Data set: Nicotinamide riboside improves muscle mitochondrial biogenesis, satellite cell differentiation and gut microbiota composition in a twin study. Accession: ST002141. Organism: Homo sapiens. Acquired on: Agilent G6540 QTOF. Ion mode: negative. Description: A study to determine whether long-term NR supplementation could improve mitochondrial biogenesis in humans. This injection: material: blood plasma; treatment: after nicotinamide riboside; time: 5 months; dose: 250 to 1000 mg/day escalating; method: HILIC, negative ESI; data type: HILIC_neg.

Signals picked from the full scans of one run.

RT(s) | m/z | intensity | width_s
256 | 330.986 | 8.9e2 | 9
256 | 354.991 | 8.5e2 | 13
256 | 652.996 | 8.2e2 | 9
256 | 743.004 | 7.8e2 | 16
256 | 460.996 | 7.8e2 | 20
257 | 400.990 | 1.2e3 | 20
257 | 280.985 | 1.1e3 | 6
257 | 324.989 | 1.1e3 | 4
257 | 470.993 | 1.1e3 | 18
257 | 500.992 | 1.1e3 | 17
257 | 586.999 | 1.1e3 | 58
257 | 458.990 | 9.6e2 | 12
257 | 679.004 | 7.7e2 | 24
257 | 396.994 | 1.2e3 | 28
257 | 298.995 | 1.2e3 | 22
257 | 424.996 | 1.1e3 | 25
257 | 274.993 | 9.3e2 | 5
257 | 384.992 | 9.3e2 | 4
257 | 818.998 | 8.8e2 | 12
257 | 693.004 | 8.0e2 | 15
258 | 342.991 | 1.0e3 | 12
258 | 572.999 | 1.0e3 | 22
258 | 386.994 | 9.9e2 | 20
258 | 548.996 | 9.5e2 | 21
258 | 588.991 | 8.2e2 | 5
258 | 708.991 | 8.0e2 | 5
258 | 412.996 | 7.9e2 | 7
259 | 322.997 | 1.1e3 | 4
259 | 765.003 | 8.4e2 | 15
259 | 392.989 | 7.9e2 | 5
259 | 432.995 | 1.0e3 | 21
259 | 658.999 | 9.7e2 | 33
259 | 557.001 | 8.7e2 | 17
259 | 703.001 | 8.3e2 | 29
259 | 689.000 | 8.3e2 | 40
259 | 380.997 | 8.2e2 | 5
259 | 643.000 | 8.1e2 | 13
259 | 492.992 | 7.9e2 | 10
260 | 306.997 | 1.1e3 | 11
260 | 403.002 | 9.5e2 | 6
260 | 502.999 | 8.7e2 | 33
260 | 400.998 | 7.9e2 | 10
260 | 436.997 | 7.7e2 | 17
261 | 502.991 | 9.4e2 | 7
261 | 507.003 | 9.0e2 | 6
261 | 650.988 | 8.7e2 | 7
261 | 613.000 | 8.5e2 | 6
261 | 467.002 | 8.3e2 | 6
261 | 410.995 | 7.9e2 | 12
262 | 444.988 | 9.7e2 | 21
262 | 580.999 | 9.5e2 | 11
262 | 392.997 | 8.7e2 | 10
262 | 544.994 | 8.2e2 | 4
262 | 370.993 | 7.9e2 | 6
262 | 312.993 | 7.7e2 | 6
262 | 463.001 | 9.7e2 | 4
262 | 160.842 | 9.6e2 | 12
262 | 799.004 | 7.6e2 | 38
263 | 274.996 | 8.0e2 | 13
263 | 675.002 | 7.8e2 | 15
263 | 374.992 | 1.0e3 | 5
263 | 779.006 | 8.2e2 | 15
264 | 268.986 | 1.1e3 | 8
264 | 456.995 | 1.1e3 | 19
264 | 523.000 | 1.1e3 | 6
264 | 474.996 | 1.1e3 | 37
264 | 501.000 | 9.8e2 | 11
264 | 416.995 | 8.7e2 | 9
264 | 780.999 | 8.5e2 | 15
264 | 368.986 | 8.2e2 | 4
264 | 228.991 | 7.9e2 | 17
264 | 851.007 | 7.7e2 | 15
265 | 414.996 | 1.1e3 | 7
265 | 549.002 | 1.1e3 | 9
265 | 494.992 | 1.0e3 | 12
265 | 384.996 | 9.8e2 | 14
265 | 448.996 | 9.6e2 | 16
265 | 638.995 | 9.6e2 | 20
265 | 468.994 | 9.4e2 | 6
265 | 633.005 | 8.4e2 | 15
265 | 522.994 | 8.1e2 | 17
265 | 285.000 | 8.1e2 | 9
265 | 721.003 | 7.8e2 | 15
265 | 729.004 | 7.7e2 | 10
265 | 341.002 | 1.1e3 | 11
265 | 262.993 | 1.1e3 | 13
265 | 552.994 | 1.0e3 | 18
265 | 370.997 | 1.0e3 | 10
265 | 809.005 | 9.9e2 | 28
265 | 673.003 | 8.9e2 | 22
265 | 593.003 | 8.7e2 | 36
265 | 641.002 | 8.6e2 | 8
265 | 614.998 | 8.2e2 | 7
265 | 619.001 | 8.1e2 | 12
265 | 508.997 | 7.8e2 | 5
265 | 769.004 | 7.7e2 | 11
265 | 354.995 | 7.6e2 | 5
266 | 450.992 | 1.1e3 | 20
266 | 428.997 | 9.8e2 | 28
266 | 332.999 | 9.2e2 | 16
266 | 280.986 | 8.8e2 | 15
266 | 532.999 | 8.2e2 | 15
266 | 694.996 | 8.2e2 | 15
266 | 545.001 | 8.1e2 | 6
266 | 180.989 | 8.1e2 | 44
266 | 604.997 | 7.8e2 | 5
267 | 538.998 | 9.3e2 | 16
267 | 430.994 | 8.3e2 | 13
267 | 544.989 | 8.2e2 | 8
267 | 567.007 | 8.2e2 | 6
267 | 250.996 | 7.8e2 | 10
267 | 653.004 | 7.8e2 | 3
267 | 588.999 | 7.7e2 | 7
267 | 314.993 | 9.6e2 | 4
267 | 336.994 | 9.5e2 | 12
267 | 458.995 | 9.3e2 | 7
267 | 551.003 | 8.8e2 | 11
267 | 510.996 | 8.6e2 | 8
267 | 693.009 | 8.0e2 | 6
267 | 192.991 | 7.9e2 | 12
268 | 668.998 | 9.7e2 | 9
268 | 563.002 | 9.0e2 | 12
268 | 572.991 | 8.7e2 | 7
268 | 520.996 | 8.7e2 | 17
268 | 378.996 | 8.5e2 | 22
268 | 608.998 | 8.5e2 | 16
268 | 843.000 | 7.9e2 | 11
268 | 797.014 | 7.8e2 | 8
268 | 488.999 | 9.3e2 | 5
268 | 569.000 | 8.9e2 | 20
269 | 530.991 | 9.0e2 | 9
269 | 616.999 | 8.6e2 | 13
269 | 602.998 | 8.5e2 | 2
269 | 386.990 | 8.2e2 | 13
269 | 925.007 | 8.1e2 | 21
269 | 690.998 | 8.0e2 | 9
269 | 826.999 | 7.9e2 | 12
269 | 118.993 | 7.9e2 | 8
269 | 1033.991 | 7.8e2 | 12
269 | 650.999 | 7.7e2 | 11
270 | 306.999 | 1.0e3 | 7
270 | 683.005 | 9.5e2 | 34
270 | 380.992 | 8.5e2 | 10
270 | 744.995 | 8.0e2 | 23
270 | 699.005 | 9.9e2 | 18
270 | 624.996 | 9.1e2 | 9
270 | 314.988 | 8.2e2 | 5
270 | 504.996 | 7.8e2 | 5
270 | 460.997 | 7.8e2 | 7
271 | 791.007 | 8.6e2 | 10
271 | 634.998 | 8.4e2 | 11
271 | 454.999 | 8.4e2 | 13
271 | 614.995 | 8.0e2 | 7
271 | 584.997 | 7.8e2 | 5
271 | 514.997 | 7.7e2 | 12
271 | 829.007 | 7.7e2 | 19
271 | 396.992 | 1.0e3 | 5
271 | 400.991 | 9.8e2 | 15
271 | 582.999 | 9.6e2 | 9
271 | 312.991 | 9.4e2 | 6
271 | 895.002 | 9.1e2 | 9
271 | 751.011 | 9.0e2 | 4
271 | 637.000 | 8.5e2 | 8
271 | 350.997 | 8.4e2 | 7
271 | 368.986 | 8.3e2 | 7
271 | 484.990 | 8.0e2 | 4
271 | 506.999 | 7.6e2 | 6
272 | 374.991 | 1.1e3 | 6
272 | 466.994 | 1.1e3 | 9
272 | 508.993 | 9.9e2 | 6
272 | 531.004 | 9.1e2 | 6
272 | 676.999 | 8.3e2 | 15
272 | 618.998 | 8.2e2 | 7
272 | 446.989 | 7.8e2 | 7
273 | 592.993 | 8.9e2 | 12
273 | 394.985 | 1.0e3 | 4
275 | 1166.791 | 8.3e2 | 10
277 | 589.900 | 7.7e2 | 7
278 | 317.952 | 7.7e2 | 7
280 | 1336.763 | 1.1e3 | 10
281 | 1098.807 | 1.0e3 | 6
281 | 962.826 | 1.0e3 | 7
281 | 826.855 | 1.0e3 | 8
281 | 894.843 | 1.0e3 | 9
282 | 1030.815 | 1.0e3 | 7
282 | 394.993 | 9.6e2 | 6
284 | 370.997 | 9.4e2 | 6
284 | 341.004 | 7.9e2 | 12
284 | 356.996 | 7.7e2 | 5
285 | 726.999 | 7.7e2 | 14
286 | 572.996 | 8.8e2 | 10
286 | 326.992 | 8.6e2 | 9
287 | 426.984 | 8.2e2 | 7
287 | 262.993 | 9.6e2 | 5
287 | 725.001 | 8.3e2 | 7
287 | 473.001 | 8.2e2 | 11
288 | 376.989 | 1.0e3 | 20
288 | 522.999 | 9.9e2 | 9
288 | 451.000 | 9.7e2 | 5
288 | 324.991 | 9.4e2 | 12
288 | 368.996 | 8.4e2 | 7
289 | 336.990 | 7.7e2 | 10
289 | 500.995 | 8.5e2 | 16
289 | 355.000 | 7.8e2 | 6
289 | 565.001 | 7.7e2 | 11
290 | 350.992 | 1.2e3 | 9
290 | 394.992 | 9.8e2 | 6
290 | 119.036 | 9.1e2 | 8
290 | 455.003 | 8.2e2 | 7
290 | 420.997 | 8.2e2 | 18
290 | 186.104 | 1.0e3 | 9
290 | 300.993 | 1.0e3 | 23
290 | 454.996 | 8.3e2 | 9
290 | 250.995 | 7.9e2 | 20
291 | 518.990 | 8.1e2 | 15
291 | 334.994 | 7.8e2 | 15
292 | 356.995 | 1.0e3 | 6
292 | 566.997 | 7.7e2 | 17
293 | 390.993 | 7.8e2 | 4
293 | 318.984 | 7.7e2 | 16
295 | 552.997 | 8.1e2 | 18
295 | 544.998 | 7.7e2 | 15
295 | 458.996 | 9.5e2 | 15
295 | 314.990 | 9.0e2 | 8
295 | 635.002 | 7.7e2 | 17
296 | 514.998 | 8.6e2 | 6
296 | 424.989 | 8.0e2 | 15
296 | 619.002 | 7.7e2 | 9
296 | 400.996 | 1.2e3 | 6
296 | 390.999 | 9.0e2 | 20
296 | 450.991 | 7.7e2 | 10
297 | 256.988 | 1.1e3 | 15
297 | 438.995 | 8.2e2 | 17
298 | 318.986 | 9.5e2 | 5
298 | 568.998 | 8.6e2 | 10
298 | 458.989 | 8.5e2 | 7
298 | 488.993 | 7.9e2 | 16
298 | 537.000 | 7.8e2 | 21
299 | 522.992 | 9.0e2 | 7
299 | 717.001 | 7.8e2 | 23
300 | 356.992 | 8.9e2 | 4
300 | 436.994 | 8.0e2 | 16
300 | 487.004 | 7.7e2 | 6
300 | 338.990 | 1.2e3 | 5
300 | 406.994 | 1.2e3 | 15
300 | 341.005 | 1.1e3 | 5
300 | 206.103 | 1.0e3 | 2
300 | 320.999 | 8.7e2 | 7
301 | 294.983 | 1.1e3 | 9
301 | 434.999 | 9.5e2 | 16
301 | 430.993 | 9.5e2 | 23
301 | 356.997 | 9.3e2 | 8
301 | 332.998 | 9.3e2 | 18
301 | 382.997 | 9.2e2 | 6
301 | 480.997 | 8.1e2 | 10
301 | 484.993 | 8.1e2 | 13
301 | 464.997 | 8.0e2 | 31
301 | 519.001 | 9.2e2 | 7
301 | 679.002 | 8.9e2 | 8
301 | 577.000 | 8.4e2 | 9
301 | 415.001 | 8.2e2 | 6
302 | 314.991 | 1.0e3 | 18
302 | 394.986 | 1.0e3 | 17
302 | 452.996 | 9.4e2 | 11
302 | 376.994 | 9.1e2 | 5
302 | 462.995 | 9.0e2 | 12
302 | 587.003 | 8.7e2 | 29
302 | 428.999 | 8.6e2 | 6
302 | 544.985 | 8.1e2 | 6
302 | 532.995 | 8.0e2 | 13
302 | 426.990 | 7.9e2 | 7
302 | 594.986 | 7.8e2 | 4
302 | 286.989 | 7.8e2 | 15
302 | 403.000 | 7.7e2 | 9
302 | 432.994 | 7.6e2 | 13
303 | 350.994 | 1.1e3 | 17
303 | 450.995 | 1.0e3 | 20
303 | 370.994 | 8.0e2 | 23
303 | 795.005 | 7.9e2 | 7
303 | 524.997 | 7.7e2 | 28
303 | 696.999 | 7.9e2 | 15
304 | 584.997 | 8.3e2 | 12
304 | 424.997 | 7.7e2 | 7
305 | 490.993 | 9.6e2 | 9
305 | 494.986 | 7.7e2 | 13
306 | 486.989 | 7.7e2 | 7
307 | 380.988 | 7.7e2 | 11
308 | 538.994 | 1.0e3 | 3
309 | 394.980 | 1.1e3 | 10
309 | 304.987 | 9.4e2 | 7
309 | 373.008 | 8.4e2 | 6
309 | 428.993 | 7.9e2 | 9
310 | 298.992 | 8.5e2 | 4
310 | 635.001 | 7.9e2 | 21
311 | 468.992 | 1.0e3 | 13
311 | 354.997 | 9.8e2 | 6
311 | 516.998 | 9.4e2 | 9
311 | 466.994 | 9.3e2 | 12
311 | 180.060 | 9.1e2 | 5
311 | 555.000 | 8.7e2 | 36
311 | 302.987 | 8.3e2 | 12
311 | 620.998 | 8.1e2 | 17
311 | 514.996 | 7.7e2 | 9
311 | 426.988 | 1.0e3 | 4
311 | 368.994 | 9.2e2 | 16
311 | 544.993 | 9.2e2 | 8
311 | 636.999 | 8.0e2 | 27
311 | 612.998 | 7.9e2 | 10
311 | 665.005 | 7.9e2 | 17
311 | 290.988 | 7.9e2 | 6
312 | 505.003 | 1.0e3 | 20
312 | 478.992 | 8.3e2 | 10
312 | 901.004 | 7.8e2 | 18
312 | 458.992 | 1.2e3 | 15
312 | 522.999 | 9.6e2 | 21
312 | 464.992 | 9.0e2 | 4
312 | 656.999 | 8.2e2 | 12
312 | 500.997 | 8.0e2 | 20
313 | 550.999 | 9.6e2 | 28
313 | 534.997 | 9.0e2 | 11
313 | 549.004 | 7.9e2 | 7
313 | 498.998 | 7.7e2 | 36
314 | 306.999 | 1.2e3 | 18
314 | 336.991 | 1.0e3 | 26
314 | 404.996 | 1.0e3 | 4
314 | 342.993 | 8.8e2 | 7
314 | 448.996 | 8.8e2 | 23
314 | 250.995 | 8.8e2 | 8
314 | 508.995 | 8.2e2 | 38
314 | 559.001 | 7.6e2 | 10
314 | 526.995 | 1.0e3 | 17
314 | 599.001 | 9.3e2 | 39
314 | 497.004 | 9.1e2 | 6
314 | 685.000 | 8.8e2 | 7
314 | 382.996 | 8.6e2 | 47
314 | 470.995 | 8.3e2 | 34
314 | 542.996 | 7.9e2 | 21
314 | 779.005 | 7.9e2 | 23
315 | 705.000 | 1.1e3 | 19
315 | 546.999 | 1.1e3 | 34
315 | 118.993 | 1.1e3 | 15
315 | 248.053 | 1.0e3 | 3
315 | 572.997 | 9.7e2 | 32
315 | 454.998 | 9.2e2 | 19
315 | 540.993 | 9.1e2 | 33
315 | 291.006 | 8.9e2 | 13
315 | 368.990 | 8.9e2 | 7
315 | 615.000 | 8.8e2 | 35
315 | 474.992 | 8.2e2 | 4
315 | 680.994 | 7.7e2 | 13
315 | 488.995 | 9.6e2 | 31
315 | 330.986 | 9.3e2 | 9
315 | 511.004 | 8.4e2 | 9
315 | 548.991 | 8.0e2 | 2
315 | 432.999 | 7.9e2 | 18
315 | 751.008 | 7.7e2 | 17
316 | 280.986 | 1.2e3 | 11
316 | 274.996 | 9.6e2 | 8
316 | 602.995 | 9.1e2 | 17
316 | 512.997 | 8.5e2 | 9
316 | 608.996 | 8.2e2 | 15
316 | 380.992 | 8.2e2 | 9
316 | 640.998 | 8.0e2 | 13
316 | 384.996 | 7.7e2 | 28
317 | 484.993 | 1.0e3 | 9
317 | 334.988 | 9.0e2 | 9
317 | 192.991 | 8.8e2 | 22
317 | 518.992 | 8.5e2 | 7
317 | 703.008 | 8.3e2 | 7
317 | 585.000 | 8.0e2 | 16
317 | 392.994 | 7.9e2 | 6
317 | 562.998 | 7.9e2 | 20
317 | 827.003 | 7.7e2 | 10
317 | 537.002 | 7.7e2 | 7
317 | 350.994 | 1.1e3 | 13
317 | 332.997 | 1.1e3 | 13
317 | 240.990 | 1.0e3 | 13
317 | 533.001 | 9.1e2 | 7
317 | 485.003 | 8.4e2 | 7
317 | 538.997 | 8.0e2 | 21
318 | 1033.989 | 1.2e3 | 24
318 | 300.994 | 1.0e3 | 17
318 | 360.992 | 9.3e2 | 18
318 | 423.002 | 9.2e2 | 41
318 | 342.986 | 8.9e2 | 18
318 | 632.997 | 8.8e2 | 49
318 | 466.998 | 8.1e2 | 26
318 | 379.001 | 8.1e2 | 5
318 | 580.995 | 8.0e2 | 17
318 | 583.001 | 1.1e3 | 16
318 | 131.035 | 9.5e2 | 14
318 | 612.997 | 8.3e2 | 9
318 | 354.989 | 8.0e2 | 6
318 | 503.002 | 7.9e2 | 9
318 | 442.989 | 7.7e2 | 6
319 | 71.014 | 1.1e3 | 11
319 | 400.997 | 9.4e2 | 18
319 | 254.989 | 9.1e2 | 14
319 | 462.993 | 8.9e2 | 16
319 | 262.994 | 8.6e2 | 20
